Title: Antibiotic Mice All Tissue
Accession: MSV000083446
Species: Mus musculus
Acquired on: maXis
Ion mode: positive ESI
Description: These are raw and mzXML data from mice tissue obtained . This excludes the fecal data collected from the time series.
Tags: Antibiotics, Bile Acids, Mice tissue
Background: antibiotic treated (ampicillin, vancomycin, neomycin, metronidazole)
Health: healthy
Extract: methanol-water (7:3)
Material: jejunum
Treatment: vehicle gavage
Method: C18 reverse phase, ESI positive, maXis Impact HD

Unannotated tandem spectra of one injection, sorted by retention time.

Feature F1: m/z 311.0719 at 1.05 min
peak_mz: 203.050 136.077 204.055 177.024 239.059 131.021 213.123 205.047 213.036 167.027 185.038 84.035 94.999 159.061 98.062 195.019 257.057 103.055
int: 100.0 18.9 14.8 14.7 14.2 13.2 12.0 11.9 10.5 10.3 10.3 9.2 8.6 7.9 7.4 7.2 6.9 6.2

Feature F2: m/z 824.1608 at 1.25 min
peak_mz: 622.031 203.141 623.030 132.101 624.009 145.056 232.139 534.169 163.058 171.140 204.141 465.165 700.625 525.230 127.037 460.153
int: 100.0 33.8 11.5 11.0 4.9 3.9 3.7 3.7 3.5 3.5 3.4 3.2 3.2 3.1 3.1 3.0

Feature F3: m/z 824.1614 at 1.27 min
peak_mz: 622.028 203.138 623.024 623.066 624.023 621.885 204.129 205.041 99.044 203.099 373.183 214.110 592.104 535.720 186.113 763.099 230.073 205.127
int: 100.0 40.8 17.7 10.7 10.4 6.2 6.1 6.0 5.5 5.2 5.0 4.9 4.5 4.4 4.1 4.1 4.0 3.9

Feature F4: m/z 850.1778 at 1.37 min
peak_mz: 229.155 230.154 233.149 622.024 566.186 507.540 183.149 261.154 793.238 491.675 205.129 272.168 297.136 112.073 384.107 833.260 197.122 187.146
int: 100.0 14.5 12.5 10.1 5.5 5.2 4.9 4.5 4.5 4.0 4.0 4.0 3.8 3.7 3.7 3.7 3.7 3.6

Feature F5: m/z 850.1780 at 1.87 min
peak_mz: 229.154 230.158 231.165 622.015 225.119 587.137 555.082 235.147 86.097 681.203 526.656 233.151 175.111 665.100 597.219 594.690 260.113
int: 100.0 22.9 10.2 8.7 4.0 3.8 3.2 3.1 3.0 2.9 2.7 2.7 2.7 2.7 2.6 2.4 2.4

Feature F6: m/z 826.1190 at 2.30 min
peak_mz: 622.031 188.070 205.097 623.035 189.074 206.097
int: 100.0 45.7 21.3 14.1 7.2 3.0

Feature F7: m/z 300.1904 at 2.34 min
peak_mz: 136.061 152.055 135.028 187.106 119.034 110.074 86.096 109.031 201.090 165.080 83.064 92.024 227.074
int: 100.0 27.2 13.7 12.6 8.4 7.8 6.0 3.8 3.8 3.7 3.7 3.1 2.9

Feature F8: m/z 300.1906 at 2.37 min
peak_mz: 136.061 152.055 135.033 119.039 187.108 153.033 137.065 170.053 110.034 175.103 148.076 94.039 128.038 91.055 92.053 111.074 237.881 109.048
int: 100.0 44.0 24.0 11.2 10.6 10.0 9.1 7.6 7.5 4.5 4.1 4.0 4.0 4.0 4.0 3.9 3.9 3.7

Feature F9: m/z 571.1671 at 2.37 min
peak_mz: 152.057 126.066 188.073 136.060 161.062 199.110 226.116 341.179 197.119 258.105 260.116 146.091 153.059 116.070 81.033 152.026 242.143 171.083
int: 100.0 22.6 12.6 11.3 8.8 8.4 6.5 6.1 6.0 5.7 5.3 5.2 5.1 4.6 4.6 4.6 4.5 4.4

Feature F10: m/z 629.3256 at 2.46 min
peak_mz: 217.120 413.218 342.174 172.072 136.062 216.091 297.122 197.119 314.140 244.115 171.115 271.141 288.154 297.156 243.105 189.103 218.123 201.090
int: 100.0 31.3 27.3 26.7 25.9 25.7 24.4 19.9 19.3 16.3 15.7 14.5 14.5 14.4 13.0 12.9 12.9 12.7

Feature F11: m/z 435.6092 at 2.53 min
peak_mz: 136.062 152.058 215.139 191.106 112.051 216.091 187.112 173.093 216.147 203.102 185.163 197.130 201.127 159.106 155.082 253.134 127.088 192.112
int: 100.0 53.8 39.9 23.8 18.2 15.4 15.3 12.9 12.2 11.3 10.6 10.1 9.6 9.1 8.9 8.9 8.7 8.7

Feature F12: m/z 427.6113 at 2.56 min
peak_mz: 136.062 223.107 112.051 144.065 171.148 134.027 152.056 230.112 169.097 425.253 188.071 97.030 231.092 203.103 116.070 120.083 199.144 244.128
int: 100.0 26.1 24.0 20.6 16.3 14.1 13.4 12.8 12.6 12.0 11.7 11.0 10.9 10.5 9.9 9.3 9.3 8.1

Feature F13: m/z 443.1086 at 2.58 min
peak_mz: 136.062 152.057 216.088 203.100 217.122 227.100 173.093 143.119 226.117 137.064 196.144 231.100 244.130 201.120 197.129 173.125 110.071 155.082
int: 100.0 86.8 23.4 14.1 13.8 13.7 11.7 11.6 10.7 9.8 9.8 8.1 8.1 8.0 7.8 7.6 6.9 6.7

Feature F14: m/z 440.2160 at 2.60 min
peak_mz: 152.057 136.063 217.120 143.117 227.102 126.065 156.080 215.141 267.109 116.075 84.047 230.116 189.131 120.081 244.140 253.132 201.128 213.081
int: 100.0 49.9 43.3 25.7 18.9 11.3 10.7 8.7 8.5 7.8 7.6 7.6 7.5 7.5 7.2 7.1 7.0 7.0

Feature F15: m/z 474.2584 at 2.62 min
peak_mz: 345.131 203.103 201.124 327.121 173.127 155.083 183.111 86.099 227.101 229.121 187.108 185.095 259.117 182.128 127.087 346.131 302.130 248.124
int: 100.0 57.0 50.4 50.4 44.1 27.9 26.8 25.2 24.1 23.5 20.4 19.6 18.6 15.8 15.5 15.3 15.3 14.8

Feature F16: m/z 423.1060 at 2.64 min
peak_mz: 136.062 112.052 120.081 137.065 216.092 127.049 241.080 277.122 332.070 186.093 192.075 145.055 150.058 94.042 223.105 130.061 311.121 389.161
int: 100.0 49.1 16.8 11.5 10.1 8.6 7.0 6.9 5.3 4.9 4.8 4.7 4.5 4.5 4.4 4.3 4.3 4.2

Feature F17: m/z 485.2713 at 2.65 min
peak_mz: 229.154 129.066 146.094 128.082 211.120 239.115 110.070 240.098 101.072 84.045 230.157 181.098 227.104 222.083 209.093 195.081 217.120 257.126
int: 100.0 50.5 47.1 43.8 37.2 31.3 28.4 19.7 18.6 15.1 13.7 12.9 12.5 12.0 11.9 10.3 9.3 9.3

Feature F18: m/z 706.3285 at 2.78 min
peak_mz: 456.173 327.132 474.188 187.072 288.117 587.273 244.096 256.093 569.257 231.100 345.144 215.141 243.132 706.327 274.102 385.137 309.122 438.165
int: 100.0 76.6 62.5 50.4 49.7 48.4 45.9 45.4 44.6 44.1 43.6 41.5 41.3 41.3 39.6 37.6 36.9 34.7

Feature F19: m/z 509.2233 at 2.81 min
peak_mz: 203.123 155.120 156.075 213.123 257.124 279.136 231.110 110.073 247.073 301.154 104.053 234.122 188.072 204.117 187.074 230.116 201.123 171.111
int: 100.0 52.1 41.5 28.5 27.5 24.5 21.9 18.6 17.7 17.0 15.9 15.7 15.1 14.4 13.3 12.7 12.2 11.5

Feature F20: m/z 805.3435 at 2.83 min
peak_mz: 805.347 129.103 244.129 433.182 226.119 344.125 258.113 213.088 355.161 187.109 373.173 217.122 434.169 787.326 411.195 201.125 412.188 585.253
int: 100.0 54.0 32.9 30.6 27.7 16.7 14.2 13.4 12.6 11.6 10.1 8.8 8.4 8.3 7.9 7.4 7.3 7.2

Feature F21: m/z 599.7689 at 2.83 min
peak_mz: 136.076 366.134 245.115 348.120 416.218 187.111 234.146 188.070 228.137 349.121 263.138 235.147 338.136 301.148 357.185 185.054 229.124 203.057
int: 100.0 67.4 52.4 50.5 46.4 42.7 26.4 25.0 23.0 19.8 18.4 16.7 16.1 15.8 14.1 13.1 12.3 12.0

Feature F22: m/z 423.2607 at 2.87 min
peak_mz: 213.123 310.176 211.146 136.076 110.074 116.073 214.129 212.104 120.081 183.145 98.064 235.116 126.058 213.090 127.062 144.083 166.085 195.107
int: 100.0 35.9 29.7 24.8 24.1 22.3 20.0 19.2 18.1 17.8 14.9 11.0 9.8 9.6 9.2 9.0 8.9 8.8

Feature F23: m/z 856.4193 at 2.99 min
peak_mz: 856.426 368.230 465.201 136.074 467.128 274.133 630.373 298.176 327.167 310.130 569.244 792.269 426.272 631.359 129.119 259.161 266.128 622.066
int: 100.0 11.4 9.3 8.4 8.0 7.5 7.5 7.3 7.3 7.0 7.0 7.0 6.9 6.7 5.9 5.8 5.8 5.8

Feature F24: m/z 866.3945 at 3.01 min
peak_mz: 866.393 329.146 409.205 622.046 240.101 609.285 258.110 538.240 250.131 262.138 147.116 428.250 202.088 330.149 341.175 147.059 655.302 229.162
int: 100.0 22.4 17.6 16.5 15.1 14.7 13.9 13.1 12.7 12.2 11.4 11.4 11.1 11.0 10.4 10.1 10.0 9.9

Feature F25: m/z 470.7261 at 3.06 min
peak_mz: 217.082 229.155 245.080 255.145 244.133 156.079 201.126 181.063 215.142 102.059 187.112 185.093 245.111 110.074 199.074 455.251 227.107 216.096
int: 100.0 45.5 36.0 31.3 31.2 28.7 26.8 24.5 23.5 18.4 18.0 18.0 16.9 15.8 15.7 13.4 12.7 12.2

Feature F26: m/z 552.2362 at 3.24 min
peak_mz: 120.084 263.105 159.079 274.109 256.099 215.137 235.108 214.119 177.106 216.093 261.129 212.106 229.156 256.168 158.088 110.074 257.127 173.055
int: 100.0 22.4 17.5 14.6 12.9 11.9 10.5 10.4 8.9 8.3 7.9 7.7 7.6 7.5 7.5 7.4 7.2 7.1

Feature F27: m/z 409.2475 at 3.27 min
peak_mz: 215.140 188.070 136.077 98.061 183.112 312.200 155.083 195.112 110.071 216.140 151.128 126.052 165.063 130.085 130.071 182.120 409.243 292.128
int: 100.0 50.4 33.0 18.1 17.9 17.0 16.1 15.3 14.6 13.0 12.2 12.1 10.4 8.9 8.7 8.1 7.9 7.7

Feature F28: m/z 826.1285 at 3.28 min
peak_mz: 622.038 188.073 205.099 623.045 189.075 206.098 357.179 624.042 146.063
int: 100.0 54.5 26.2 16.6 8.3 3.0 2.8 2.8 2.6

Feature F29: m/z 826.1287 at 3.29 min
peak_mz: 622.035 188.071 205.098 623.039 189.074 146.064 206.102
int: 100.0 51.9 21.2 14.5 4.4 3.3 2.4

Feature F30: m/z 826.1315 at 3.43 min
peak_mz: 622.036 188.072 205.099 623.043 189.075 400.219 359.197 244.095 218.152 621.963 738.393 146.063 212.104 206.104 515.267 470.261 311.172 261.149
int: 100.0 49.1 29.9 11.0 9.6 8.8 6.7 6.3 4.4 4.4 4.0 3.7 3.3 3.2 2.8 2.7 2.6 2.1

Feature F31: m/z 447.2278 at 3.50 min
peak_mz: 141.104 169.099 136.078 116.074 159.094 216.102 105.068 159.079 129.102 141.070 199.081 170.103 181.065 279.134 183.114 126.058 143.120 147.082
int: 100.0 73.6 66.5 35.7 30.1 29.8 23.5 22.6 22.2 18.1 13.9 13.7 13.2 13.0 11.2 10.6 10.6 10.3

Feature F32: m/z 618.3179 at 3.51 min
peak_mz: 177.059 540.016 477.997 558.024 183.149 211.146 455.994 243.141 475.998 393.971 178.060 187.114 413.983 244.134 358.171 415.261 359.173 457.993
int: 100.0 66.9 27.4 21.8 21.3 20.9 17.2 16.9 16.6 13.1 11.7 10.9 10.5 10.2 9.3 8.8 8.5 8.4

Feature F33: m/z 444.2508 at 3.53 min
peak_mz: 216.098 169.101 105.068 141.104 181.061 116.073 136.078 199.074 229.151 171.147 199.146 171.115 143.085 188.106 198.088 129.106 171.075 169.133
int: 100.0 66.8 61.9 60.4 57.3 56.8 48.7 41.0 40.8 30.9 27.2 24.0 22.7 22.7 22.6 19.2 16.0 14.9

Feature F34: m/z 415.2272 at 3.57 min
peak_mz: 229.158 186.091 214.118 116.074 155.083 171.114 284.130 187.113 127.087 169.101 228.141 187.071 200.145 215.142 187.093 243.137 229.121 216.101
int: 100.0 45.7 29.2 27.0 26.5 25.0 23.2 22.8 21.7 21.6 19.8 19.4 18.3 17.4 17.2 16.1 16.0 15.1

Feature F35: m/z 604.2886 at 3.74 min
peak_mz: 310.180 213.126 195.113 214.129 311.185 136.077 267.125 219.117 295.113 116.071 229.156 126.058 257.133 201.128 312.189 258.150 129.103 203.104
int: 100.0 99.0 28.7 15.6 14.6 14.4 14.3 11.4 9.7 8.2 7.9 7.6 7.0 6.5 6.4 6.3 6.1 5.9

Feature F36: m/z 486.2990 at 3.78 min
peak_mz: 215.142 185.131 157.099 185.094 86.098 157.137 302.174 216.142 156.077 140.076 169.140 240.103 173.093 143.120 141.068 171.119 254.160 159.119
int: 100.0 34.1 20.4 15.0 14.4 14.1 13.7 11.3 11.1 9.6 8.6 7.1 6.4 6.3 6.1 5.8 5.5 5.3

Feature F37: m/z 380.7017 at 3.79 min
peak_mz: 173.131 129.105 147.116 204.133 156.073 189.089 291.171 130.070 171.075 130.051 128.109 137.085 267.118 224.103 145.102 128.089 326.100 197.134
int: 100.0 40.2 22.9 22.1 20.3 19.6 18.5 15.8 15.0 14.7 13.4 13.3 13.0 12.4 12.2 11.4 11.4 11.2

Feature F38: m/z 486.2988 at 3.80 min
peak_mz: 215.140 185.093 86.098 185.131 157.135 157.100 216.147 143.120 302.177 129.107 175.119 156.079 116.075 110.072 213.124 159.074 254.144 270.119
int: 100.0 24.1 22.7 22.1 20.7 18.8 15.9 13.6 10.3 8.0 7.8 7.5 7.4 7.3 7.3 6.9 6.4 6.4

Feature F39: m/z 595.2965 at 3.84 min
peak_mz: 554.255 462.274 555.258 337.260 572.274 536.250 126.023 552.240 538.271 227.144 480.273 199.150 556.268 208.056 537.264 518.246 570.251 520.251
int: 100.0 34.6 26.1 15.5 12.9 12.3 9.3 9.3 7.8 7.2 6.6 6.1 5.8 5.5 5.3 5.2 4.8 4.4

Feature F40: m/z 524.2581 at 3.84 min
peak_mz: 520.265 502.252 126.024 484.243 521.268 208.066 462.269 337.258 159.119 147.120 355.261 161.134 503.255 145.102 199.152 518.251 319.242 480.287
int: 100.0 71.1 59.8 58.6 35.0 31.7 22.5 21.7 18.4 18.2 17.9 16.0 15.2 13.8 13.4 13.4 13.2 13.1

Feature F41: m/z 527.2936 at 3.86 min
peak_mz: 520.268 126.024 462.276 502.256 355.269 480.287 521.270 484.247 522.268 503.262 337.257 463.277 485.246 161.135 486.247 481.288 504.251 159.121
int: 100.0 97.1 80.3 62.9 53.9 51.8 47.2 42.0 30.4 28.1 23.9 22.6 22.5 14.6 14.6 14.1 13.1 12.5

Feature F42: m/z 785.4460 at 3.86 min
peak_mz: 480.286 481.288 462.276 498.294 482.286 463.278 269.164 126.024 516.307 337.259 499.298 355.266 272.176 484.237 464.279
int: 100.0 34.6 24.9 16.7 7.0 6.6 4.7 4.6 4.6 4.2 3.0 3.0 2.7 2.5 2.1

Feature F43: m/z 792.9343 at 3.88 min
peak_mz: 480.287 481.292 462.277 274.192 498.297 482.284 278.155 463.276 126.025 355.273 275.191 337.250 464.275 516.308 483.291 499.303 500.230
int: 100.0 35.4 30.3 27.7 16.8 13.2 11.5 9.8 7.8 6.4 6.0 4.1 4.0 3.3 2.9 2.8 2.8

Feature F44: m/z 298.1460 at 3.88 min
peak_mz: 199.994 163.974 181.984 95.090 156.080 229.166 167.091 253.200 252.185 167.004 269.204 217.998 159.114 120.081 237.175 292.055 261.242 269.130
int: 100.0 60.9 18.2 16.0 12.4 11.8 9.9 9.3 8.6 8.3 8.0 7.8 7.6 7.5 7.4 7.4 7.3 7.3

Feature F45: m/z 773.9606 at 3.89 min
peak_mz: 480.287 260.200 498.297 481.290 462.275 482.287 516.310 499.303 126.025 261.204 463.280 337.260 517.310 500.304 355.268 464.274
int: 100.0 51.6 27.6 27.2 20.6 8.6 7.7 6.2 6.2 5.9 5.8 4.2 3.0 2.9 2.4 2.4

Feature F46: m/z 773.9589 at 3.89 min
peak_mz: 480.285 260.200 481.289 462.274 498.296 463.275 516.309 482.287 499.301 126.024 261.204 337.257 517.307 355.269 464.283
int: 100.0 32.4 26.2 25.3 21.9 8.0 6.7 6.6 6.0 5.5 5.0 3.3 3.2 2.7 2.6

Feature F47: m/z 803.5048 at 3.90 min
peak_mz: 288.206 289.208 480.290 292.203 481.291 462.271 157.097 126.021 463.285 482.286 132.104 171.116 355.278 573.340 337.253 572.374 271.180
int: 100.0 18.3 14.1 8.1 6.3 6.1 4.7 3.1 2.8 2.8 2.8 2.7 2.6 2.6 2.4 2.3 2.2

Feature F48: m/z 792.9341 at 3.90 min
peak_mz: 480.285 481.286 274.187 462.272 498.297 278.161 126.024 463.279 275.218 275.191 551.292 499.312 561.296 481.223 559.333 338.256 548.283 337.264
int: 100.0 44.5 42.3 24.0 19.2 18.4 15.3 12.4 10.9 10.8 9.4 9.2 9.2 8.0 7.9 7.8 7.7 7.2

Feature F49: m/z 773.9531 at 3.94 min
peak_mz: 480.282 481.284 462.270 498.292 482.283 499.297 516.304 463.276 126.023 337.253 355.267
int: 100.0 30.0 23.6 22.7 9.3 8.1 7.1 7.0 4.7 3.1 2.6

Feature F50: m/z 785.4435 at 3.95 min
peak_mz: 480.280 538.285 498.292 462.270 481.284 539.293 516.299 482.290 463.263 533.275 418.212 499.286 499.311 540.278 271.142 355.260 500.295 534.287
int: 100.0 36.8 33.9 31.0 28.7 17.4 15.6 12.4 7.7 7.4 7.3 7.2 7.0 6.8 6.7 6.4 6.4 6.2

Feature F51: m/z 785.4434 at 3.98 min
peak_mz: 480.282 481.285 538.286 498.290 462.270 482.278 499.292 539.286 337.246 500.295 517.301 516.304 463.271 126.021 533.269 269.159 535.244 498.171
int: 100.0 36.4 29.6 20.7 17.3 10.7 7.4 6.7 6.5 6.3 6.0 5.2 4.5 4.0 3.9 3.1 3.1 3.0

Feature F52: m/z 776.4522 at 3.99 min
peak_mz: 480.282 481.285 498.293 462.273 482.285 516.303 499.297 463.276 126.024 355.267 337.255 517.308 483.284 500.293
int: 100.0 30.8 24.0 23.2 9.7 7.9 7.9 6.1 4.0 3.0 3.0 2.4 2.2 2.1

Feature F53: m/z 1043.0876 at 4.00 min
peak_mz: 480.280 1031.597 481.283 498.290 526.328 538.288 1032.606 516.308 499.293 462.269 1033.587 1034.591 527.331 480.230 482.296 535.269 1033.646 532.298
int: 100.0 46.7 27.2 24.5 22.8 20.7 20.1 14.0 12.2 9.7 9.6 9.3 8.7 8.6 7.3 6.5 6.5 6.2

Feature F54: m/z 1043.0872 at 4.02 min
peak_mz: 480.280 1031.600 498.285 516.298 481.284 1032.582 538.284 1033.596 482.276 499.298 539.293 526.346 526.316 1034.616 540.278 784.919 463.266 529.321
int: 100.0 49.0 44.1 39.7 34.0 27.0 20.6 19.3 15.2 14.5 10.0 9.1 7.7 7.7 6.3 5.7 5.4 5.4

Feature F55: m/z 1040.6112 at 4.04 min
peak_mz: 480.282 1031.596 481.281 1032.610 538.286 516.299 498.291 1033.603 526.331 517.302 499.290 539.300 533.330 1034.598 532.282 462.265 514.296 1035.568
int: 100.0 47.0 36.5 34.1 33.3 30.9 19.3 16.9 15.5 15.3 12.7 9.8 9.0 8.6 7.6 7.1 6.7 6.5

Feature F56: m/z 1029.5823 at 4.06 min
peak_mz: 480.280 498.291 481.284 462.270 516.302 499.294 482.281 463.274 517.307 126.023
int: 100.0 25.9 23.9 18.7 9.0 6.5 5.2 4.3 2.5 2.2

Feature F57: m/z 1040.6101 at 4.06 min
peak_mz: 480.280 1031.602 516.304 1032.591 481.288 498.298 538.289 462.273 1033.600 514.277 499.293 483.277 517.315 1034.587 1035.591 539.287 540.302 527.320
int: 100.0 35.6 28.1 28.0 28.0 23.9 22.8 21.7 15.2 10.3 9.5 7.6 7.2 7.1 7.0 5.8 5.4 5.3

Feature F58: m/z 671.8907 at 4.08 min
peak_mz: 312.179 480.281 481.290 313.186 462.270 126.024 498.299 337.254 463.265 355.271 482.275 175.118 356.273 462.193 496.270 314.178 648.600 600.301
int: 100.0 45.4 17.7 16.6 14.9 9.4 7.7 6.3 4.9 4.7 4.3 3.7 3.3 3.1 3.1 2.7 2.7 2.5

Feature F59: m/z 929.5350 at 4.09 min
peak_mz: 312.179 480.278 827.468 462.265 481.286 498.296 516.302 313.182 831.468 416.289 830.467 417.253 417.286 499.290 358.210 365.202 480.232 229.066
int: 100.0 67.2 28.3 19.7 18.2 16.0 15.3 12.7 10.6 9.5 8.2 8.1 7.7 7.2 7.0 6.2 6.1 6.0

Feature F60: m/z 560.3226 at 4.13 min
peak_mz: 213.125 310.180 110.073 244.169 311.181 129.103 201.129 195.113 199.151 159.119 183.119 223.160 215.139 337.254 197.130 462.270 126.026 296.204
int: 100.0 73.3 53.6 25.2 20.6 18.2 17.8 17.4 16.9 16.3 14.7 14.4 14.3 14.3 14.2 13.8 12.1 11.9

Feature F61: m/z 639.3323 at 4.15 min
peak_mz: 263.140 295.167 313.177 331.188 265.155 323.163 293.153 341.175 279.139 251.142 116.074 187.145 218.104 440.222 215.140 470.233 236.116 269.154
int: 100.0 58.4 51.7 46.1 34.5 34.0 32.7 31.4 26.6 26.5 21.4 18.0 16.2 16.1 15.1 14.0 13.7 13.3

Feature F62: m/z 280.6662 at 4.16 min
peak_mz: 110.073 223.157 178.136 251.152 129.105 120.082 111.079 224.160 84.085 206.131 116.074 130.089 195.088 194.134 156.079 93.047 136.085 86.096
int: 100.0 38.9 30.8 22.4 18.9 10.1 9.0 8.3 7.8 7.1 6.9 6.3 5.1 4.9 4.8 4.7 4.6 4.4

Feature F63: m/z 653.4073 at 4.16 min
peak_mz: 275.210 480.286 276.216 462.275 496.281 481.292 498.295 126.023 482.284 478.271 463.275 337.259 395.219 497.282 499.301 277.213 392.693
int: 100.0 35.7 16.3 13.8 9.5 8.4 6.5 5.6 4.9 4.3 4.2 3.6 2.9 2.3 2.0 2.0 2.0

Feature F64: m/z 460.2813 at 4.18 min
peak_mz: 404.256 126.024 129.105 405.258 403.270 335.239 276.159 353.252 240.136 258.148 147.117 337.259 208.067 355.262 386.241 159.118 110.074 401.287
int: 100.0 31.9 30.7 20.3 18.3 17.1 16.4 16.4 15.4 13.0 11.9 9.8 9.3 9.0 8.5 7.6 7.6 7.4

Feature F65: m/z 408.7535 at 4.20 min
peak_mz: 303.216 175.120 126.024 304.218 286.190 353.250 335.242 177.056 371.259 176.124 147.114 208.065 227.146 337.255 336.244 159.121 147.046 354.255
int: 100.0 20.6 15.8 13.4 7.8 6.7 5.9 5.6 3.7 2.5 2.3 2.3 2.3 2.3 2.3 2.2 2.1 2.1

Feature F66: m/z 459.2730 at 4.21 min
peak_mz: 404.258 126.024 405.263 401.289 129.106 335.240 276.159 175.118 353.251 240.137 337.256 403.267 159.119 147.116 258.147 371.256 84.083 228.130
int: 100.0 37.9 28.4 26.3 23.4 23.1 22.3 21.2 17.6 15.9 14.4 13.8 13.4 11.0 10.9 10.4 10.2 9.3

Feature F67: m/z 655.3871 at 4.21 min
peak_mz: 303.217 471.262 147.078 275.211 584.343 496.279 462.273 478.265 260.161 130.048 212.105 325.187 480.294 498.298 460.258 288.206 201.125 126.023
int: 100.0 59.5 53.9 34.8 28.1 24.9 22.7 21.0 19.3 18.6 17.8 13.8 12.7 12.7 12.4 11.4 11.0 10.9

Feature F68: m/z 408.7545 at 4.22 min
peak_mz: 303.218 175.120 304.222 126.023 286.190 353.249 335.241 317.228 177.055 147.048 129.103 197.128 185.137 171.115 208.067 199.151 149.137 112.090
int: 100.0 26.9 13.5 12.3 11.3 11.0 6.5 4.4 4.1 3.9 3.6 3.3 3.1 3.0 3.0 3.0 2.9 2.9

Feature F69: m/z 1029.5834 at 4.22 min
peak_mz: 496.279 478.267 497.282 498.289 514.292 480.282 460.258 462.271 515.296 479.273 464.287 516.310 499.287 481.284 461.261 463.279 494.265 482.294
int: 100.0 34.0 32.4 24.4 23.8 20.9 17.4 15.2 11.4 11.2 9.4 7.4 6.9 5.4 5.4 5.3 3.6 3.4

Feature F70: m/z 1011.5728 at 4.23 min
peak_mz: 496.279 464.288 498.292 480.282 462.274 478.268 514.289 497.283 465.292 460.258 516.305 479.271 499.301 515.293 481.287 482.300 463.275 461.259
int: 100.0 67.5 43.0 41.2 41.2 36.8 28.9 26.4 19.2 18.4 12.6 11.2 10.5 9.1 8.4 8.4 6.8 6.5

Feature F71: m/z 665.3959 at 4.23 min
peak_mz: 303.217 462.273 463.279 331.222 304.215 478.269 464.286 496.273 209.088 466.279 481.290 465.284 497.295 480.296 166.121 337.258 498.300 244.093
int: 100.0 73.0 28.5 28.5 20.5 20.5 15.6 14.5 11.0 10.1 9.6 9.2 8.7 8.5 8.3 8.0 7.2 6.7

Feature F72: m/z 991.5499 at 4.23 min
peak_mz: 462.274 496.275 464.287 498.293 478.273 480.279 472.325 497.287 460.255 499.298 481.287 465.287 473.303 463.281 479.271 482.291 337.247 470.298
int: 100.0 84.1 74.8 55.8 51.4 51.2 43.0 33.7 30.1 28.8 28.3 24.9 24.7 21.9 19.6 18.2 15.7 12.3

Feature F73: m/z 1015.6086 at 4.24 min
peak_mz: 462.273 480.284 498.295 463.276 516.305 481.287 499.299 464.282 337.257 517.310 482.287 496.281 500.299 465.289 478.270 338.261 518.304 497.280
int: 100.0 63.4 54.8 28.3 24.6 21.4 16.4 14.3 7.4 7.1 6.3 5.0 5.0 4.9 3.7 3.0 2.4 2.2

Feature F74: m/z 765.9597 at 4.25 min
peak_mz: 462.272 480.283 498.292 516.304 463.276 481.287 499.297 464.280 337.255 517.309 500.299 482.298 518.305 465.292 502.341 498.204 503.348 496.262
int: 100.0 65.1 59.0 32.4 26.7 22.5 22.5 17.3 9.7 9.1 6.0 5.9 4.1 3.9 3.2 2.8 2.8 2.4
